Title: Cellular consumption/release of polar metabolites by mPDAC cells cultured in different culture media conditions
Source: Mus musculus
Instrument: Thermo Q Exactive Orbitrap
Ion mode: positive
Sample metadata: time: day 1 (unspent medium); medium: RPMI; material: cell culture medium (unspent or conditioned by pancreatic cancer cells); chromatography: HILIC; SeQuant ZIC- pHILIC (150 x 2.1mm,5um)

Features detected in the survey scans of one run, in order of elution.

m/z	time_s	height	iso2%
227.125	554	5.4e5	-
238.119	554	1.0e5	-
422.104	554	7.4e4	-
424.077	554	7.0e4	-
250.988	554	6.9e4	-
219.098	555	5.0e5	-
212.114	555	3.4e5	-
244.119	555	1.4e5	-
260.113	555	1.2e5	-
348.171	555	1.0e5	-
131.091	556	6.4e5	-
136.079	556	4.5e5	-
383.116	556	4.1e5	-
254.116	556	2.8e5	-
300.120	556	2.7e5	-
285.169	556	2.6e5	-
212.087	556	2.5e5	-
149.115	556	1.8e5	-
364.986	556	1.8e5	-
271.142	556	1.7e5	-
80.948	556	1.6e5	-
347.213	556	1.3e5	-
178.109	556	1.1e5	-
139.087	556	1.1e5	-
433.242	556	1.1e5	-
193.095	556	1.0e5	-
135.067	556	1.0e5	-
235.081	556	9.8e4	-
313.047	556	9.2e4	-
330.171	556	7.0e4	-
147.115	557	6.5e5	-
385.004	557	4.0e5	-
212.085	557	2.7e5	-
261.122	557	2.3e5	-
106.069	557	2.1e5	-
204.057	557	1.9e5	-
236.105	557	1.8e5	-
82.053	557	1.8e5	-
313.176	557	1.7e5	-
164.030	557	1.6e5	-
